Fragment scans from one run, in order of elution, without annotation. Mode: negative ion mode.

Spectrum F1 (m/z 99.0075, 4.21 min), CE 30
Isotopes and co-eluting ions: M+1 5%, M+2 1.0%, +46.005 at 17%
moz 71.0126 | intensity 100
moz 99.0075 | intensity 10
moz 53.0020 | intensity 4

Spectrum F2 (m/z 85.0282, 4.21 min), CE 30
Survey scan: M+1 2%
moz 55.0176 | intensity 100
moz 57.0334 | intensity 62
moz 85.0281 | intensity 40
moz 79.4961 | intensity 9

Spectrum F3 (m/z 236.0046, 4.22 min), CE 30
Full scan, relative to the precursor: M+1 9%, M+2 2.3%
moz 61.9870 | intensity 100
moz 142.9976 | intensity 10

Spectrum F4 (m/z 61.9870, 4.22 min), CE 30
moz 61.9870 | intensity 100

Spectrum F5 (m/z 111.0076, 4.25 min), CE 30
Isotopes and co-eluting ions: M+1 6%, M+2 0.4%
moz 83.0126 | intensity 100
moz 55.0176 | intensity 29
moz 111.0075 | intensity 17

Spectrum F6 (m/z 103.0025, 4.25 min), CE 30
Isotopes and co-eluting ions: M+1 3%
moz 59.0125 | intensity 100
moz 103.0026 | intensity 7

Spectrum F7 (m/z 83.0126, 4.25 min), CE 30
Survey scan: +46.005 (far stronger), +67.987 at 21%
moz 83.0126 | intensity 100
moz 55.0176 | intensity 76
moz 71.0125 | intensity 3
moz 58.0873 | intensity 3

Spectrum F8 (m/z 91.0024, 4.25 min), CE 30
moz 64.7694 | intensity 100
moz 75.6519 | intensity 80
moz 76.8343 | intensity 79

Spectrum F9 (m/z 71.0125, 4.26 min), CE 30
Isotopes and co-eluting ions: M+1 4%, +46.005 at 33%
moz 71.0125 | intensity 100
moz 53.0019 | intensity 11
moz 68.9969 | intensity 4

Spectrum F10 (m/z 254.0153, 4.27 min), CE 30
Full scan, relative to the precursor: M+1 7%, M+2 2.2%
moz 61.9870 | intensity 100

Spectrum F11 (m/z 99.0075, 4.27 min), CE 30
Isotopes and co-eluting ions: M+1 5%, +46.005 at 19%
moz 71.0125 | intensity 100
moz 99.0073 | intensity 11
moz 53.0020 | intensity 5

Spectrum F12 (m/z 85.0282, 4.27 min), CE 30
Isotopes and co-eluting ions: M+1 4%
moz 55.0175 | intensity 100
moz 57.0333 | intensity 66
moz 85.0284 | intensity 43

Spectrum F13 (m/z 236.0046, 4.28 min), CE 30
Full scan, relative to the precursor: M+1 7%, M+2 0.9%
moz 61.9870 | intensity 100
moz 142.9975 | intensity 11

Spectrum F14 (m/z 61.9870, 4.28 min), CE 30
moz 61.9870 | intensity 100

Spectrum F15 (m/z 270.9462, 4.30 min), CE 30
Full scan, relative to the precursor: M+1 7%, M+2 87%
moz 78.9176 | intensity 100

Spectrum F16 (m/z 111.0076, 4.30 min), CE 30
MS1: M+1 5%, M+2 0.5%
moz 83.0126 | intensity 100
moz 55.0176 | intensity 32
moz 111.0076 | intensity 17

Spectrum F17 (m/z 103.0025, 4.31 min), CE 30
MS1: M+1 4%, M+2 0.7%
moz 59.0125 | intensity 100
moz 103.0024 | intensity 4

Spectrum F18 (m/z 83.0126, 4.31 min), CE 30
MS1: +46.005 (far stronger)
moz 83.0126 | intensity 100
moz 55.0176 | intensity 71
moz 71.0128 | intensity 3

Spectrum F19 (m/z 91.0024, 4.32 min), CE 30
moz 65.9450 | intensity 100
moz 53.9156 | intensity 96
moz 79.0363 | intensity 94
moz 52.0015 | intensity 93
moz 58.8997 | intensity 93
moz 70.0223 | intensity 89

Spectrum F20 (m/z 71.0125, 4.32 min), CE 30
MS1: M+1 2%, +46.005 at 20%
moz 71.0125 | intensity 100
moz 53.0019 | intensity 11
moz 68.9969 | intensity 4

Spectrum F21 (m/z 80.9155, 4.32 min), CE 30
moz 80.9156 | intensity 100

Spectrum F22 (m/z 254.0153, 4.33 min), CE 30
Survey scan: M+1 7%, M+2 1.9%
moz 61.9870 | intensity 100

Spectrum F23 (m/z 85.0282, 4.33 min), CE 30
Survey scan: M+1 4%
moz 55.0176 | intensity 100
moz 57.0332 | intensity 55
moz 85.0281 | intensity 22
moz 54.8911 | intensity 8

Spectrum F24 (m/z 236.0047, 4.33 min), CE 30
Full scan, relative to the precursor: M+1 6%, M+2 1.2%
moz 61.9870 | intensity 100
moz 142.9976 | intensity 11

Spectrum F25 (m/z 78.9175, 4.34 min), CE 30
moz 78.9176 | intensity 100

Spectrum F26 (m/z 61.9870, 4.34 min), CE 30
moz 61.9870 | intensity 100

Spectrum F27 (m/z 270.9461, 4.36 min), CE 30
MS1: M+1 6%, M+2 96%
moz 78.9176 | intensity 100

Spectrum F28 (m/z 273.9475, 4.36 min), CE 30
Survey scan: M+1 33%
moz 80.9156 | intensity 100

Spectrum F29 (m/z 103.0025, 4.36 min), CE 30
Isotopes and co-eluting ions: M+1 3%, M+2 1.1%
moz 59.0125 | intensity 100
moz 103.0024 | intensity 5

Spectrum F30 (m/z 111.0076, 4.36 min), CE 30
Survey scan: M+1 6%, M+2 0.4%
moz 83.0126 | intensity 100
moz 55.0176 | intensity 31
moz 111.0075 | intensity 18

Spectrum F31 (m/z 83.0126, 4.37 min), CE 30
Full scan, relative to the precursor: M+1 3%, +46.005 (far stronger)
moz 83.0126 | intensity 100
moz 55.0176 | intensity 71
moz 71.0123 | intensity 5

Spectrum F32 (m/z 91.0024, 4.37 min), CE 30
moz 62.9818 | intensity 100
moz 76.0035 | intensity 94
moz 83.0219 | intensity 89
moz 53.0462 | intensity 89
moz 69.9570 | intensity 87
moz 72.0393 | intensity 83
moz 50.0047 | intensity 82

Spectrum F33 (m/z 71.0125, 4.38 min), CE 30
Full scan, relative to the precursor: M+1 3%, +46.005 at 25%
moz 71.0126 | intensity 100
moz 53.0020 | intensity 11
moz 68.9970 | intensity 4

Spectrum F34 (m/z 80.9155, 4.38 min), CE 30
moz 80.9156 | intensity 100

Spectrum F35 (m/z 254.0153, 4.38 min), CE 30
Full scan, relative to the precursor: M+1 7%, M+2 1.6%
moz 61.9870 | intensity 100

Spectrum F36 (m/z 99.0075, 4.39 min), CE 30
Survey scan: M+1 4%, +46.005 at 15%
moz 71.0126 | intensity 100
moz 99.0075 | intensity 9
moz 53.0021 | intensity 4

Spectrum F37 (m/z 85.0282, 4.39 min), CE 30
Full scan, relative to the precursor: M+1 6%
moz 55.0176 | intensity 100
moz 57.0333 | intensity 69
moz 85.0282 | intensity 47
moz 77.6394 | intensity 8

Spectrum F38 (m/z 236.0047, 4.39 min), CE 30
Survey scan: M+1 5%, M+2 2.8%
moz 61.9870 | intensity 100
moz 142.9976 | intensity 11

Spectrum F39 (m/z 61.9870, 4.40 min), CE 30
moz 61.9870 | intensity 100

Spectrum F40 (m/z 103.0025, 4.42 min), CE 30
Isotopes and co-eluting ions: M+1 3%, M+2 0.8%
moz 59.0125 | intensity 100
moz 103.0025 | intensity 5

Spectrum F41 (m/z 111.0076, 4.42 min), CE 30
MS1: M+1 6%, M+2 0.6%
moz 83.0126 | intensity 100
moz 55.0176 | intensity 32
moz 111.0076 | intensity 22

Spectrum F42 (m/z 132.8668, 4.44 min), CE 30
moz 132.8668 | intensity 100
moz 75.0075 | intensity 3
moz 72.9917 | intensity 2
moz 71.0124 | intensity 1
moz 115.0023 | intensity 1

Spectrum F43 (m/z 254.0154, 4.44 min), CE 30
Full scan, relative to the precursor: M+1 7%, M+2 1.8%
moz 61.9870 | intensity 100

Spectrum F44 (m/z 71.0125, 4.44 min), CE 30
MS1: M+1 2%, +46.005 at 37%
moz 71.0125 | intensity 100
moz 53.0019 | intensity 12
moz 68.9969 | intensity 4

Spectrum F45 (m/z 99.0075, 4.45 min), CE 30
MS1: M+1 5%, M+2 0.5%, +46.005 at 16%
moz 71.0125 | intensity 100
moz 99.0078 | intensity 10

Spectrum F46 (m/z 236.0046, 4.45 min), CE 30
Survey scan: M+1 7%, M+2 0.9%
moz 61.9870 | intensity 100
moz 142.9976 | intensity 10

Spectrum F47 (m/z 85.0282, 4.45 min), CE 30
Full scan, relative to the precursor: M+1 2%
moz 55.0177 | intensity 100
moz 57.0334 | intensity 82
moz 85.0282 | intensity 27
moz 68.0263 | intensity 15

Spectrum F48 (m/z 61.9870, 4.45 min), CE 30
moz 61.9870 | intensity 100

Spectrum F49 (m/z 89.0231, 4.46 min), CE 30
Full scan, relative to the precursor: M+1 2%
moz 89.0232 | intensity 100
moz 59.0124 | intensity 24
moz 71.0127 | intensity 16
moz 54.7823 | intensity 4

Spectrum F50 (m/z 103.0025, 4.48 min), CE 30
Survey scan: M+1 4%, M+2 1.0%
moz 59.0125 | intensity 100
moz 103.0024 | intensity 7

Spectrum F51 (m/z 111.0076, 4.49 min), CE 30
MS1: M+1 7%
moz 83.0126 | intensity 100
moz 55.0176 | intensity 26
moz 111.0078 | intensity 21
moz 71.0124 | intensity 3

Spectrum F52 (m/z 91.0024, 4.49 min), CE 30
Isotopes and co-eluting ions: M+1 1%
moz 71.9690 | intensity 100

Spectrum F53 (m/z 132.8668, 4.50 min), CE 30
moz 132.8668 | intensity 100
moz 72.9918 | intensity 3
moz 75.0075 | intensity 2
moz 115.0025 | intensity 1
moz 71.0126 | intensity 1

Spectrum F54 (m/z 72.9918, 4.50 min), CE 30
moz 72.9919 | intensity 100
moz 52.8292 | intensity 4
moz 63.5551 | intensity 4

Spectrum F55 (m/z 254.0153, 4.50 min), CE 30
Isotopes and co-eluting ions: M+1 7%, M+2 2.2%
moz 61.9870 | intensity 100

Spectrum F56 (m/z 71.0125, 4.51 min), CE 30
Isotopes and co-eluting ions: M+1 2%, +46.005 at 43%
moz 71.0126 | intensity 100
moz 53.0020 | intensity 11
moz 68.9970 | intensity 4

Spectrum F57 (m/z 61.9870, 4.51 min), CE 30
moz 61.9870 | intensity 100

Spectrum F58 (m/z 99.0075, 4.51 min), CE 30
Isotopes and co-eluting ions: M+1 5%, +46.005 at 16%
moz 71.0125 | intensity 100
moz 99.0075 | intensity 12

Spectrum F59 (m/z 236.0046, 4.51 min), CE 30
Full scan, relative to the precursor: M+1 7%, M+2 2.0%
moz 61.9870 | intensity 100
moz 142.9976 | intensity 11

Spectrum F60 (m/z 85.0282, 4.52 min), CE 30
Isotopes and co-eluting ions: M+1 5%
moz 55.0178 | intensity 100
moz 85.0284 | intensity 40
moz 57.0335 | intensity 37
moz 50.8668 | intensity 22

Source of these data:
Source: Arabidopsis thaliana
Instrument: Thermo Q Exactive HF hybrid Orbitrap
Method: HILIC amide, negative mode
Material: plant tissue
Data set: Arabidopsis Nit1 knockout metabolomics
